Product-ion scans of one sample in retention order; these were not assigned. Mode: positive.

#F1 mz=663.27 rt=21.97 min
645.1498 143
607.0739 57
589.1271 58
571.0916 88
551.4893 46
509.4018 999
339.2012 162

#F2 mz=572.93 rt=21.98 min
555.1904 209
553.6824 46
526.4797 64
513.3486 72
512.6050 64
491.1339 55
325.1819 47
319.9474 44
318.9034 999
316.9464 233

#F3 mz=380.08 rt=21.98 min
362.0819 159
360.9978 73
346.9943 60
335.2715 53
294.3569 58
286.1952 45
255.0279 54
213.0423 999
167.9464 883

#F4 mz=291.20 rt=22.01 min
273.1314 999
255.1633 180
249.2961 163
245.0586 74
237.1620 68
231.0438 132
221.1151 100
219.2440 96
177.1172 105
163.1021 86

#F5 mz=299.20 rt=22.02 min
283.1071 158
281.1902 999
263.0647 476
253.2186 383
239.0911 208
225.1545 195
207.0868 196
197.1457 207
189.0998 133
171.0259 136

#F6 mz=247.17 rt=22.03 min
229.1141 988
211.2278 796
201.0686 328
191.0403 205
187.1064 294
185.1775 176
173.0495 137
147.1353 126
145.1122 999
119.1119 130

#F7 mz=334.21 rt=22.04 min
316.2296 999
298.2363 391
292.1832 66
290.7812 67
280.1338 254
262.2587 74
250.0540 79
214.0054 96
198.0471 164
147.1393 94

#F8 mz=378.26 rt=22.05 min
361.0089 999
360.0223 289
336.1671 115
333.0045 400
307.3714 492
288.8009 279
278.1089 148
266.1818 179
214.2521 159
144.9766 118

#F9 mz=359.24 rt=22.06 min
341.1328 999
323.1315 93
317.9818 393
314.2787 73
302.9958 66
288.1450 84
259.2601 151
245.7392 66
207.9918 95
170.9265 118

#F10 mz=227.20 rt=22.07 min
209.0606 999
191.1322 416
185.8751 150
149.1022 256
135.0903 356
121.0462 255
109.0010 690
107.1210 125
94.9203 555
80.8796 150

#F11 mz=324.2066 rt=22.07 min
307.2262 113
269.0598 999
268.0718 354
251.1046 47
112.9648 48

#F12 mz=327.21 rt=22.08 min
310.2492 242
309.1875 999
286.3176 196
285.7767 273
281.1328 184
256.2635 151
241.2221 176
233.1268 258
149.0871 188
133.1216 164

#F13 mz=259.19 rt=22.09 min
242.2211 73
241.0277 999
217.9484 86
212.9774 58
199.0316 48
191.1125 42
146.8387 469
128.9662 354

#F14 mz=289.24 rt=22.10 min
280.1576 256
274.2309 453
271.1610 648
247.8548 196
247.1084 254
225.0848 347
221.0375 999
203.1126 769
161.1119 176
159.0713 245

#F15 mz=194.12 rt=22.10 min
179.0280 69
165.9969 527
152.8516 999
151.9658 101
135.0019 395
99.8617 52
57.9745 87

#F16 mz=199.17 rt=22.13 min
181.0284 999
157.9254 582
157.0431 236
152.9441 314
110.9683 545
98.1091 365
96.9912 369
96.0338 239
82.9268 396
80.9655 247

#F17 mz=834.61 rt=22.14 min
817.3151 228
816.6859 999
797.9437 112
714.4619 114
690.5564 224
672.4309 194
508.9311 292
464.7869 172

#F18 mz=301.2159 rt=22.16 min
283.1170 999
265.1077 384
255.1694 199
241.0693 198
201.2074 90
199.1659 194
187.1674 236
183.0769 89
173.0803 93
131.0260 129

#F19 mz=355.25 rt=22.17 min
341.1440 149
340.0905 954
338.1290 89
337.1268 956
319.2445 999
313.2878 185
299.0111 337
174.8442 265
104.1126 129
103.0850 248

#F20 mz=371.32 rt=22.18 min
353.0189 348
339.1123 216
335.2045 999
313.1692 465
310.8417 155
259.1868 841
241.0031 468
146.8879 473
128.9393 756
111.0481 186

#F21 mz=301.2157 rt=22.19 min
284.1988 999
283.0763 167
266.1225 452
265.3121 202
256.1893 170
241.0591 174
237.1593 111
200.1674 121
149.0305 109
117.0134 187

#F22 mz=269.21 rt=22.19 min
251.0344 999
235.0584 90
233.2169 187
227.0420 90
211.1947 90
201.0570 120
179.0522 104
123.0944 99
106.8976 990
94.9475 124

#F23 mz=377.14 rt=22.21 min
359.1542 999
358.4341 341
335.9118 501
331.1696 451
309.1518 425
308.1005 282
305.0836 314
294.3175 282
259.0625 294
162.9780 371

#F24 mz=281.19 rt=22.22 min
263.1750 999
239.1221 399
225.2496 276
223.2278 205
211.1267 214
207.1397 198
199.1929 172
197.0847 567
171.0058 192
157.1855 179

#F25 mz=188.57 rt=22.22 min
171.0597 120
167.9648 999
160.0580 59
148.1762 62
147.0444 53
142.8274 44

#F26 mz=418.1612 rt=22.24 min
402.2605 227
401.4132 233
400.2602 999
399.3820 625
391.3504 367
376.9508 446
371.0891 301
361.0637 246
355.3161 212
348.0602 231

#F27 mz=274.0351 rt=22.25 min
258.2233 110
255.2223 124
247.3027 76
234.9883 469
233.9773 53
233.2487 178
216.0477 65
171.1518 61
169.8845 999
169.1497 114

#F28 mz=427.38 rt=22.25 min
409.4020 185
408.8779 150
324.3458 164
321.0611 70
303.3120 82
301.2325 242
287.1347 647
286.2357 93
269.0504 999
128.9799 344

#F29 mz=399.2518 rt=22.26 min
382.1277 53
381.2054 999
370.7804 101
363.0386 115
343.0996 53
339.1591 165
229.0509 226
227.2572 74
179.0597 60
161.1548 74

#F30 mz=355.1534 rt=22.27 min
342.0710 94
341.1532 614
340.0930 999
312.1523 44
300.1201 231
299.0966 422
284.0435 53

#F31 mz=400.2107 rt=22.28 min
382.1440 301
355.1420 999
342.9140 55
303.7168 49
284.1466 86
256.8846 43

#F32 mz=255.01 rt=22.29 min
237.1793 478
236.0912 84
219.2651 101
213.1663 65
212.2389 118
196.9872 89
179.1499 168
135.0338 76
130.1113 137
87.8776 999

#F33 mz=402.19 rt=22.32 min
390.2144 337
384.3254 197
367.3733 199
361.0677 999
356.8203 215
340.7222 546
318.2214 261
231.7957 326
180.0994 386
162.9985 208

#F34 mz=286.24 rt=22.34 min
269.2405 999
268.2918 273
258.0390 110
244.2427 46
243.2715 87
163.1646 51

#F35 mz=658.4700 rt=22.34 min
641.0427 929
639.9691 445
623.0344 315
622.4493 760
558.4542 257
522.0732 362
506.4587 999
487.4135 374
290.7000 543
274.7875 479

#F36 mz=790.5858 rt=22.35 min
772.8635 999
751.6667 43
736.3062 383
715.5161 270
644.1991 215
596.6565 288

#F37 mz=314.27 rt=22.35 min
299.0811 65
297.2178 241
296.2149 430
273.0211 71
269.1294 999
258.0826 155
253.0907 59

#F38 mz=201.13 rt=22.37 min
186.1369 67
183.0311 253
173.0117 999
170.9758 215
159.9585 225
159.1038 351
157.1725 92
130.1573 82
118.9117 229
94.9551 241

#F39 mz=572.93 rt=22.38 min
555.0211 423
554.2606 52
537.1887 111
535.5432 104
518.9427 58
318.8315 999
317.8827 106
316.9722 260
213.0340 47
184.0713 50

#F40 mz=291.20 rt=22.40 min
273.0766 999
255.0488 208
231.2436 279
227.1259 102
163.1102 265
151.1845 83
147.0073 590
128.9267 150
118.9674 82
109.0544 86

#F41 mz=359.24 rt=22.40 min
342.2801 142
341.1968 999
323.2005 373
317.8981 495
317.0161 116
313.0943 235
303.1211 195
299.1081 196
285.9832 122
228.1671 100

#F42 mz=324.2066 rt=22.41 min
307.2550 97
269.1192 999
268.1494 237
246.8733 109
213.1436 56

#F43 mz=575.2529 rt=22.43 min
557.1653 999
556.5829 70
517.4199 71
395.2379 138
349.2345 313
343.1103 65
331.0911 64
320.7986 219
257.1912 183
239.1817 209

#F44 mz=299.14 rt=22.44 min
281.1719 173
253.0934 110
239.2156 49
185.1662 61
174.9416 999
125.0048 111

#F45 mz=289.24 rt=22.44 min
271.2403 999
260.2200 213
247.9524 386
247.2769 187
246.0482 263
245.1263 165
229.1290 172
225.2304 291
221.0356 496
203.0613 711

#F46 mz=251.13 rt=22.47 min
233.1124 149
215.1675 65
209.1248 55
204.8712 435
195.1326 163
176.9882 999
149.0779 85

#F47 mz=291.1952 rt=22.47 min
283.3090 88
274.1566 410
256.0678 169
250.9844 221
228.1780 88
219.1731 999
148.1140 77
147.1609 99
129.9766 73
129.0600 74

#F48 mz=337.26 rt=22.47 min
319.1390 999
301.2025 61
278.8751 51

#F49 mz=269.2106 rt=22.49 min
252.0952 999
251.2532 41
234.1803 41
229.0085 71
225.8804 329
156.1285 116
154.9977 152
107.0308 63

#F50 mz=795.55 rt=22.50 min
777.6124 503
737.6523 999
719.6207 442
668.8847 652
661.3317 804
638.8821 263
561.6194 408
468.1964 307

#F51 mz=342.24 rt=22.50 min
332.8310 129
328.0151 90
325.1650 171
324.2837 999
301.1268 394
298.0220 127
296.1456 215
283.3078 200
282.1944 859
256.2291 211

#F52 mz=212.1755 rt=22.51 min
195.1479 179
185.1523 69
171.9612 52
171.1239 999
170.2016 156
166.8549 198
153.1780 66
151.9560 45
120.0263 47
119.1000 45

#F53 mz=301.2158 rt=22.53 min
283.2199 999
265.1987 654
259.1333 102
255.1577 276
241.0647 222
237.1097 249
201.1158 108
195.1317 116
187.0229 129
173.1358 154

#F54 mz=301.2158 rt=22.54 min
284.2023 999
283.1769 595
266.2169 815
265.1692 282
256.1898 182
255.1085 185
242.1516 163
238.0634 175
237.1920 287
199.0340 193

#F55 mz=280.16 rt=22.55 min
263.3029 143
262.2944 94
203.0457 106
202.0347 852
201.0753 366
175.1805 119
168.0097 992
166.9820 999
150.0250 237
148.9610 658

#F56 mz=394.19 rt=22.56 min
377.2850 589
376.1605 999
353.3425 244
351.1687 274
350.1003 259
348.0821 542
347.1657 297
320.2723 540
281.2207 266
223.1352 428

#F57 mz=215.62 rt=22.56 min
197.9916 866
197.1564 775
186.9885 203
174.0562 609
173.1999 202
172.1205 999
159.0071 571
155.0207 208
130.9883 234
108.9783 628

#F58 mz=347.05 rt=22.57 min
329.2005 174
328.6586 70
319.0642 999
317.9139 85
301.1817 82
287.0885 45
264.0482 138
217.0825 65
211.0103 49
200.0747 53

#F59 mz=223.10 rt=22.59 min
205.1387 110
176.9235 734
141.0210 999
135.0623 55
123.1070 79
120.9675 126
113.0706 68
109.0820 55
80.9571 49

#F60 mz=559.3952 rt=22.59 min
551.2034 174
542.3150 116
525.0452 109
484.1161 77
433.1404 76
375.9901 78
311.1705 73
308.0569 81
292.1582 834
291.2729 999

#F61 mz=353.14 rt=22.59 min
336.0164 156
335.2088 752
334.2298 464
321.1768 104
308.3582 250
307.0574 999
294.1948 317
244.2275 100
217.0950 220
135.0688 106

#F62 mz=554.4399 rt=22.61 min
536.9390 999
536.2432 410
518.8231 227
497.1736 250
494.1559 154
480.7540 235
449.1091 351
432.0717 166
370.9765 250
275.1130 178

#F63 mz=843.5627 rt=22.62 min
825.6196 40
783.3298 96
725.3648 132
681.1981 63
597.1132 55
575.3607 999
543.8652 57

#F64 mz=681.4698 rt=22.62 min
663.0292 252
644.8681 249
634.8925 193
597.2875 85
560.2261 122
527.6396 141
441.3389 94
413.2904 512
313.3426 154
291.1671 999

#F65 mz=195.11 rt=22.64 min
177.0104 201
167.0499 289
153.9160 999
152.9967 69
152.1527 64
149.0394 75
139.1146 117
138.0306 107
134.8994 133
89.0032 62

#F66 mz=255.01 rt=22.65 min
237.0905 618
236.1646 265
213.1616 187
209.2014 93
204.1485 74
198.0383 97
171.0586 76
130.1335 169
123.1529 142
87.9003 999

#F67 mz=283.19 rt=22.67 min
265.0831 210
227.0796 40
209.0440 999
197.0536 389
133.9955 43

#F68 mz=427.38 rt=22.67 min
419.3788 60
409.1640 51
383.2796 48
367.2353 76
324.2236 145
301.2271 108
287.1119 432
268.9999 999
129.1243 182

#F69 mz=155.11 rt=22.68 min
137.0565 328
113.8542 589
112.9165 999
109.0053 358
98.9243 471
94.9097 312
80.9891 204
72.9319 309
68.8943 297
66.9172 277

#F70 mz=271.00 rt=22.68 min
253.1221 291
251.9965 602
225.8480 999
157.0539 49
156.0419 198
154.9309 122

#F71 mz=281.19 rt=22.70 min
263.0681 999
245.1682 200
239.2015 225
231.2789 268
225.1593 189
223.1739 238
211.2092 260
205.0817 173
189.0903 348
171.0920 212

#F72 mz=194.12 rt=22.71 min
181.9951 72
177.1332 82
175.8646 118
173.2184 83
171.0529 52
165.9370 574
153.0080 999
151.9137 121
134.9742 631
57.9194 259

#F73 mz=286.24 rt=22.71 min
271.0804 69
268.7690 451
267.9739 441
255.2686 64
243.9968 119
174.1131 260
156.0135 999
147.1797 85
128.1632 79
94.9932 93

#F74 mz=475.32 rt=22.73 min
457.3993 999
439.7249 153
434.1465 92
431.7480 109
416.8749 111
409.8479 117
394.2187 148
362.8671 120
317.1212 156
277.1280 157

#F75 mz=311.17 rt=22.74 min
293.1726 629
287.8086 54
274.9770 47
270.0093 107
269.0301 94
265.2985 48
252.9129 79
148.9461 999
135.0403 493

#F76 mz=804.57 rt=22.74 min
729.2163 373
696.9600 531
688.7509 999
687.9870 980
587.8646 348
570.6946 441
492.2318 807
413.4469 923
317.9167 150
285.1289 617

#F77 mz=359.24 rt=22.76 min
340.9308 999
340.2538 278
320.3075 353
318.0327 772
313.3503 324
312.8403 297
298.9185 838
278.1107 467
251.2574 544
185.1681 434

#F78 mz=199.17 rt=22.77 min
181.0667 999
163.1038 166
157.9902 142
157.0596 53
153.1845 58
143.1413 67
96.8951 89
94.8985 66
82.9527 84
81.0265 95

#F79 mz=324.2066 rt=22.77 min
307.2566 95
269.1218 999
268.2644 228

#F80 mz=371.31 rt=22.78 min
353.2485 568
340.1563 121
329.2173 178
313.0073 304
312.1564 183
289.1522 118
258.8918 999
241.0639 276
146.9754 539
128.8407 350

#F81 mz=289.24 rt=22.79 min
271.0979 844
262.1740 273
261.1254 326
253.0103 207
247.7930 999
230.1134 262
226.9984 251
221.0165 534
177.0215 269
145.0243 236

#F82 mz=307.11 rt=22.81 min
289.9581 162
289.1036 367
271.2674 44
265.0732 999
251.0941 87

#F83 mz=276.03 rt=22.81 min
258.0378 748
248.2416 159
235.0153 999
230.1526 615
220.1772 614
202.0672 389
171.0662 262
169.9410 588
159.0536 202
150.9584 163

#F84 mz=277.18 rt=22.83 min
259.1750 999
249.0436 326
235.1567 556
231.0218 262
227.1775 230
203.1645 370
195.2469 251
191.1226 810
185.0803 288
170.9595 531

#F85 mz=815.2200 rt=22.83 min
796.7725 999
796.1995 330
778.4940 274
752.3303 335
727.1274 217
688.5428 364
687.5270 177
561.4398 938
473.1467 436
322.2681 532

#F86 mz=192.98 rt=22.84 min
176.0990 49
172.0802 92
165.0704 45
151.8743 999
151.1288 56
147.1147 53
118.9629 118

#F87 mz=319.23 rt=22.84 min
301.1853 999
291.2553 169
283.2015 308
273.1687 618
265.2875 108
261.1162 108
243.0908 105
190.9867 202
187.1681 186
161.0704 97

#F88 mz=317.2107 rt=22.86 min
299.1172 999
289.1318 113
281.3078 188
270.9735 116
263.1389 113
245.0832 109
242.9573 89
219.0359 102
201.2264 129
199.0893 83

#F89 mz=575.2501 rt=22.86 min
557.1444 999
494.9940 95
473.1428 85
409.1494 113
394.9848 402
349.1950 329
331.3001 87
318.9527 87
239.0008 82
215.1818 104

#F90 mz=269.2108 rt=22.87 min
255.1441 46
252.0916 999
229.0623 49
225.9215 319
214.0808 113
173.1077 41
156.0185 197
155.0509 158
106.9793 46

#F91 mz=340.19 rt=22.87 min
324.3317 50
322.2142 270
311.2927 51
287.3485 84
276.7166 57
246.1507 70
206.0733 195
189.2086 54
134.9788 999
106.8565 94

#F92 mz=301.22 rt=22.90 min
283.1859 999
265.1826 532
255.1987 344
241.1208 249
231.2138 115
223.1072 97
199.1964 131
185.0137 100
173.1682 130
171.0621 157

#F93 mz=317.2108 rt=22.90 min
300.1921 999
286.1213 199
282.3143 433
276.2193 192
272.2872 285
246.2130 335
224.1096 189
220.2102 155
210.1146 333
183.0994 147

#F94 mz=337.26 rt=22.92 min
328.1438 131
320.3491 137
319.2213 999
302.2883 116
296.0591 252
293.1635 130
290.8669 165
278.9805 176
269.0039 190
264.8866 78

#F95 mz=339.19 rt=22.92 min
321.1863 999
311.2367 199
310.2389 97
307.0609 130
298.2595 97
297.3558 120
296.1357 123
293.1642 142
279.0822 196
256.2520 400

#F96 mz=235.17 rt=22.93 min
217.0548 143
214.2014 93
207.0219 60
193.9016 216
193.1076 120
189.2046 72
179.0392 999
129.0267 43
123.0292 46

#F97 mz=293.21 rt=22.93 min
275.1118 999
265.0771 197
257.3051 110
247.1262 120
237.1090 272
220.1594 273
219.2203 280
177.0974 424
171.0855 103
159.0433 147

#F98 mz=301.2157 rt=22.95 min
284.2165 999
283.1601 490
266.2367 538
260.9634 235
255.0245 178
242.2782 221
241.0937 236
183.0256 292
173.1535 214
117.0145 252

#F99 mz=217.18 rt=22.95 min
199.7924 241
198.9324 999
189.0938 222
185.1051 198
175.7996 797
175.0566 544
158.8903 103
146.9137 118
145.0885 111
73.0613 112

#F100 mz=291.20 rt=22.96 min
273.2480 999
272.2315 214
247.0751 157
241.1026 198
234.2064 135
231.1357 283
221.1721 240
219.1457 120
203.2617 159
151.0517 198

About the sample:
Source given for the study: sea water
Instrument: TSQ Vantage (Thermo Scientific)
Run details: method: reverse phase LC, TSQ Vantage SRM, ESI; setting: coastal bay, surface water; material: surface seawater
Data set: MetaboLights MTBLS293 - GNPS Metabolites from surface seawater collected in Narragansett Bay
